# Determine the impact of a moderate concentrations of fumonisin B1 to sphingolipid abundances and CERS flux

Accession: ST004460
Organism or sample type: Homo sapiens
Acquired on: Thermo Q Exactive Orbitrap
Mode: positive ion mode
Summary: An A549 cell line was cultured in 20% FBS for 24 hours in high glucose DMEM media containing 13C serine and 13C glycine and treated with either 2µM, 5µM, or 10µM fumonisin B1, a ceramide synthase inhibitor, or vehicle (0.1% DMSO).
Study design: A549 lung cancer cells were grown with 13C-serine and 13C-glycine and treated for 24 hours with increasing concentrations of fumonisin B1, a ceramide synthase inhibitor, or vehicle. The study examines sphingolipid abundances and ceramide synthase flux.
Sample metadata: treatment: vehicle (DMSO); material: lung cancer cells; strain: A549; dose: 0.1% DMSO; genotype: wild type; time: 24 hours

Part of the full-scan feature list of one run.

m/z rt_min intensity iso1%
1697.073 10.86 2.6e5 -
1692.118 10.86 1.7e5 -
639.535 10.87 7.8e5 56
907.610 10.87 7.8e5 -
1624.063 10.87 4.5e5 -
1594.963 10.87 4.4e5 89
750.504 10.87 3.0e5 -
875.504 10.87 2.7e5 -
760.302 10.87 2.4e5 -
1046.660 10.87 2.3e5 73
791.959 10.87 2.2e5 -
732.553 10.87 1.9e5 -
724.320 10.87 1.9e5 -
789.471 10.88 1.3e6 88
728.295 10.88 4.3e5 -
500.472 10.88 4.2e5 -
1599.916 10.88 3.0e5 101
1541.063 10.88 2.8e5 88
921.546 10.88 2.3e5 -
708.444 10.88 2.2e5 -
550.491 10.88 2.2e5 -
741.643 10.88 2.0e5 -
559.494 10.88 1.9e5 -
797.984 10.88 1.8e5 -
1578.073 10.88 1.8e5 -
916.591 10.88 7.2e5 57
1212.803 10.88 4.3e5 76
888.596 10.88 3.9e5 -
1577.934 10.88 3.8e5 103
366.139 10.88 2.6e5 -
978.061 10.88 2.4e5 -
1408.038 10.88 2.4e5 -
480.485 10.88 2.2e5 -
773.317 10.88 2.1e5 -
788.297 10.89 9.1e5 29
657.235 10.89 8.6e5 -
1602.080 10.89 8.6e5 85
1469.054 10.89 4.5e5 -
891.301 10.89 3.8e5 -
742.478 10.89 3.7e5 -
1627.087 10.89 3.5e5 -
803.494 10.89 2.8e5 -
1601.075 10.89 2.2e5 -
1530.069 10.90 1.5e6 80
1527.059 10.90 9.4e5 83
960.532 10.90 5.2e5 103
871.569 10.90 5.0e5 60
809.501 10.90 4.6e5 62
774.504 10.90 3.6e5 -
899.565 10.90 3.1e5 -
979.065 10.90 2.5e5 -
605.375 10.90 2.3e5 -
625.596 10.90 1.6e5 -
784.510 10.91 1.6e6 45
661.438 10.91 1.0e6 46
769.549 10.91 6.8e5 42
611.540 10.91 6.3e5 56
721.585 10.91 5.0e5 -
1552.053 10.91 4.7e5 65
723.592 10.91 4.3e5 55
692.314 10.91 2.9e5 -
805.323 10.91 2.7e5 -
1263.830 10.91 2.3e5 -
1514.065 10.92 8.9e5 96
736.491 10.92 5.1e5 -
583.508 10.92 3.8e5 60
1550.046 10.92 2.8e5 -
889.600 10.92 2.4e5 -
1536.045 10.92 2.3e5 -
924.270 10.93 7.9e5 85
1470.057 10.93 3.3e5 -
662.475 10.93 3.3e5 58
1511.053 10.93 2.6e5 102
932.613 10.94 1.7e6 48
513.476 10.94 5.2e5 -
549.488 10.94 4.7e5 -
1626.083 10.94 4.0e5 -
1453.048 10.94 2.8e5 119
722.589 10.94 2.8e5 -
1567.080 10.94 2.7e5 -
793.323 10.94 2.3e5 -
565.519 10.94 2.3e5 -
806.493 10.94 2.2e5 -
749.532 10.95 1.5e6 51
771.514 10.95 1.4e6 45
711.541 10.95 1.2e6 35
1628.096 10.95 1.2e6 98
931.610 10.95 9.9e5 -
676.527 10.95 6.9e5 32
736.585 10.95 2.4e5 72
752.580 10.95 3.7e5 70
580.528 10.95 3.3e5 -
852.554 10.96 1.0e6 58
814.604 10.96 9.4e5 56
933.547 10.96 5.3e5 72
1625.078 10.96 4.3e5 -
1645.125 10.96 3.9e5 87
738.542 10.96 2.5e5 -
715.582 10.97 1.4e6 46
892.591 10.97 3.2e5 -
930.848 10.97 2.9e5 -
719.569 10.98 1.4e6 50
911.565 10.98 1.2e6 72
1674.077 10.98 4.6e5 -
1785.182 10.98 2.7e5 -
616.538 10.98 2.6e5 -
663.417 10.98 2.5e5 -
931.527 10.98 2.2e5 -
1557.086 10.98 2.1e5 -
512.472 10.99 1.1e6 -
1649.085 10.99 9.1e5 87
692.593 10.99 7.8e5 -
746.249 10.99 7.4e5 -
1815.148 10.99 6.5e5 74
495.526 10.99 5.3e5 -
1577.121 10.99 4.2e5 -
864.596 10.99 3.9e5 -
738.647 10.99 3.6e5 -
512.531 10.99 3.3e5 -
872.770 10.99 3.2e5 -
531.548 10.99 3.1e5 -
1818.163 10.99 3.0e5 -
1454.875 10.99 2.6e5 -
730.255 10.99 2.4e5 -
667.562 10.99 2.4e5 -
609.524 10.99 2.3e5 -
454.108 10.99 1.7e5 -
716.522 11.00 1.3e6 58
1767.149 11.00 1.1e6 125
674.584 11.00 8.3e5 -
922.786 11.00 6.4e5 81
795.549 11.00 6.0e5 69
1580.158 11.00 5.2e5 124
728.295 11.00 5.0e5 -
1773.106 11.00 4.9e5 -
865.599 11.00 3.6e5 -
763.276 11.00 3.1e5 -
594.485 11.00 2.9e5 -
760.717 11.00 2.7e5 -
1723.097 11.00 2.5e5 -
694.634 11.00 2.1e5 -
1692.132 11.01 9.9e5 83
1751.125 11.01 6.4e5 47
926.522 11.01 4.3e5 -
735.570 11.01 4.3e5 -
721.576 11.01 4.1e5 -
763.560 11.01 2.8e5 -
820.569 11.01 2.7e5 -
833.573 11.01 2.4e5 -
741.347 11.01 1.7e5 -
1796.104 11.02 1.7e6 118
828.554 11.02 1.7e6 49
1727.114 11.02 1.2e6 62
1791.650 11.02 5.1e5 -
756.290 11.02 4.8e5 -
2234.929 11.02 4.1e5 149
734.569 11.02 3.2e5 -
603.292 11.02 3.2e5 -
1748.094 11.02 2.9e5 -
736.528 11.02 2.8e5 -
724.527 11.02 2.7e5 -
589.555 11.02 2.3e5 -
341.305 11.02 9.1e5 32
791.307 11.02 8.0e5 41
756.701 11.02 4.1e5 -
448.350 11.02 4.0e5 -
1591.082 11.02 3.7e5 123
891.301 11.02 3.2e5 -
608.569 11.02 1.8e5 -
1676.102 11.03 9.4e5 65
447.347 11.03 7.4e5 -
517.446 11.03 4.6e5 -
1696.160 11.03 4.5e5 112
773.317 11.03 3.0e5 -
1726.110 11.04 1.5e6 -
836.544 11.04 1.3e6 -
1617.096 11.04 1.1e6 79
838.551 11.04 8.4e5 -
714.280 11.04 5.4e5 -
583.324 11.04 5.1e5 -
624.593 11.04 4.9e5 -
489.415 11.04 4.6e5 -
869.554 11.04 4.0e5 77
972.801 11.04 3.7e5 71
561.560 11.04 3.3e5 -
1706.128 11.04 2.8e5 -
792.578 11.05 1.1e6 45
654.258 11.05 9.4e5 -
692.334 11.05 6.6e5 -
607.566 11.05 4.3e5 -
1579.083 11.05 3.5e5 117
861.535 11.05 3.5e5 -
1641.095 11.05 3.4e5 -
976.833 11.05 2.5e5 -
1522.111 11.05 1.8e5 -
1699.101 11.06 1.0e6 113
1724.097 11.06 8.0e5 87
925.520 11.06 6.6e5 -
1681.121 11.06 5.5e5 -
926.817 11.06 5.0e5 72
1603.090 11.06 4.8e5 -
619.560 11.06 3.9e5 -
1480.887 11.06 3.1e5 -
383.330 11.06 3.1e5 -
931.528 11.06 3.0e5 -
715.547 11.06 2.9e5 -
714.505 11.06 2.7e5 -
795.628 11.06 2.1e5 -
1643.108 11.06 2.1e5 -
708.554 11.07 1.2e6 45
1675.100 11.07 7.2e5 -
790.312 11.07 5.3e5 -
662.512 11.07 4.7e5 42
1743.149 11.07 3.3e5 -
772.301 11.07 2.8e5 -
334.186 11.07 2.4e5 -
378.212 11.07 2.2e5 -
1630.100 11.08 9.6e5 99
1606.099 11.08 9.0e5 105
1705.124 11.08 7.4e5 -
1760.179 11.08 6.6e5 76
858.279 11.08 5.4e5 -
1627.089 11.08 4.7e5 -
1545.085 11.08 3.3e5 101
876.801 11.08 2.9e5 -
1694.137 11.08 2.5e5 -
860.769 11.08 1.9e5 -
837.534 11.09 2.0e6 39
875.564 11.09 5.3e5 -
952.833 11.09 5.0e5 -
776.520 11.09 5.0e5 -
789.575 11.09 3.7e5 -
1582.098 11.09 3.4e5 -
736.585 11.09 2.7e5 -
694.481 11.09 2.3e5 -
615.535 11.09 1.6e6 42
688.491 11.09 1.1e6 42
892.590 11.09 8.8e5 64
1604.092 11.09 4.9e5 103
851.564 11.09 3.5e5 -
997.805 11.09 3.0e5 -
1642.104 11.09 3.0e5 -
1647.143 11.09 2.4e5 101
820.570 11.09 2.2e5 -
758.305 11.09 1.9e5 -
902.817 11.10 1.4e6 -
878.577 11.10 1.3e6 -
834.525 11.10 6.4e5 52
868.591 11.10 5.9e5 71
547.472 11.10 3.9e5 -
686.510 11.10 3.8e5 -
760.201 11.10 3.8e5 -
738.543 11.10 3.0e5 -
1667.115 11.10 2.9e5 155
1690.110 11.10 2.6e5 -
1455.905 11.10 2.5e5 -
679.510 11.10 2.0e5 -
1818.166 11.10 1.8e5 -
715.574 11.11 1.4e6 51
750.564 11.11 4.6e5 -
904.824 11.11 3.6e5 -
807.563 11.11 3.5e5 -
953.836 11.11 3.5e5 -
876.568 11.11 3.2e5 -
802.369 11.11 2.7e5 -
772.549 11.11 2.3e5 -
935.562 11.12 1.1e6 -
712.491 11.12 8.2e5 40
826.558 11.12 6.4e5 68
760.265 11.12 3.5e5 -
824.761 11.12 3.3e5 -
620.465 11.12 2.4e5 -
742.538 11.13 1.5e6 -
1729.127 11.13 4.1e5 -
1644.117 11.13 2.3e5 -
897.546 11.13 2.0e5 -
1591.090 11.13 1.7e5 -
724.321 11.14 1.3e6 31
753.524 11.14 1.1e6 -
903.821 11.14 8.6e5 -
794.561 11.14 4.9e5 -
1594.098 11.14 3.8e5 67
1666.110 11.14 3.7e5 -
1572.121 11.14 2.5e5 -
923.638 11.15 1.7e6 57
803.557 11.15 1.2e6 -
564.429 11.15 1.0e6 40
801.535 11.15 8.7e5 -
826.537 11.15 6.7e5 -
516.426 11.15 6.3e5 35
936.566 11.15 6.2e5 -
741.347 11.15 5.9e5 -
821.565 11.15 4.7e5 -
830.552 11.15 4.5e5 44
798.278 11.15 3.5e5 -
1597.122 11.15 3.3e5 -
796.549 11.15 3.2e5 68
532.465 11.15 2.5e5 -
559.493 11.15 2.4e5 -
479.482 11.15 2.2e5 -
547.403 11.15 2.2e5 -
924.294 11.15 2.0e5 -
813.574 11.16 7.8e5 37
760.585 11.16 2.7e5 -
799.529 11.16 2.1e5 -
1593.097 11.16 2.1e5 -
674.287 11.16 1.6e5 -
758.286 11.16 7.1e5 34
503.431 11.16 3.6e5 -
901.580 11.16 3.1e5 -
773.354 11.16 2.2e5 -
798.526 11.16 2.2e5 -
914.612 11.17 1.0e6 60
874.274 11.17 9.5e5 37
756.327 11.17 8.7e5 36
838.559 11.17 6.6e5 -
891.301 11.17 6.5e5 42
791.308 11.17 4.7e5 -
788.297 11.17 4.1e5 50
894.607 11.17 4.0e5 -
1482.925 11.17 3.6e5 68
679.547 11.17 2.0e5 -
700.234 11.17 1.9e5 -
722.563 11.18 2.1e6 -
790.563 11.18 1.5e6 -
762.507 11.18 1.0e6 43
691.575 11.18 9.2e5 51
641.550 11.18 9.1e5 -
918.606 11.18 6.7e5 -
595.559 11.18 5.1e5 -
1464.895 11.18 4.5e5 78
853.572 11.18 4.1e5 -
589.555 11.18 3.2e5 -
1486.876 11.18 3.2e5 -
863.549 11.18 3.1e5 -
1549.136 11.18 3.0e5 -
750.507 11.18 2.9e5 -
1491.144 11.18 2.6e5 -
768.579 11.19 1.7e6 48
750.544 11.19 3.0e5 -
764.293 11.20 8.5e5 -
747.558 11.20 3.7e5 -
1675.180 11.20 3.2e5 -
1453.103 11.20 2.3e5 -
636.496 11.21 1.1e6 49
734.569 11.21 9.3e5 50
617.550 11.21 7.7e5 57
1571.101 11.21 3.4e5 -
761.343 11.21 3.0e5 -
895.609 11.21 2.9e5 -
632.560 11.21 2.5e5 -
657.234 11.21 2.4e5 -
1795.178 11.21 2.0e5 -
1426.136 11.22 1.5e6 86
685.564 11.22 1.4e6 -
1471.149 11.22 1.1e6 84
688.528 11.22 8.1e5 44
879.571 11.22 7.4e5 -
648.588 11.22 5.3e5 -
569.300 11.22 5.2e5 -
666.483 11.22 4.9e5 -
1614.127 11.22 4.5e5 97
818.594 11.22 4.2e5 70
741.528 11.23 1.5e6 -
1421.105 11.23 1.5e6 118
540.503 11.23 1.3e6 42
1210.814 11.23 8.7e5 115
1520.134 11.23 8.1e5 -
1487.135 11.23 5.2e5 -
712.526 11.23 3.4e5 -
664.457 11.23 2.6e5 -
761.525 11.23 2.4e5 -
835.621 11.23 1.4e6 56
1434.109 11.23 1.4e6 63
687.571 11.23 6.2e5 -
1385.093 11.23 6.1e5 -
1590.132 11.23 5.4e5 129
1511.139 11.23 5.0e5 126
1518.125 11.23 4.6e5 -
1495.124 11.23 4.5e5 -
1449.072 11.23 2.0e5 -
647.585 11.24 1.3e6 -
743.541 11.24 6.9e5 -
686.567 11.24 6.4e5 -
1429.140 11.24 5.2e5 100
1616.143 11.24 5.1e5 130
1443.082 11.24 3.6e5 -
1459.121 11.25 1.6e6 102
579.535 11.25 1.3e6 54
935.562 11.25 3.9e5 -
1433.105 11.26 1.3e6 -
776.580 11.26 1.3e6 56
816.566 11.26 9.6e5 -
661.527 11.26 5.0e5 -
1542.124 11.26 3.6e5 -
561.524 11.26 3.1e5 -
722.549 11.26 2.5e5 -
1486.132 11.27 8.9e5 -
764.543 11.27 6.6e5 -
683.564 11.27 6.3e5 70
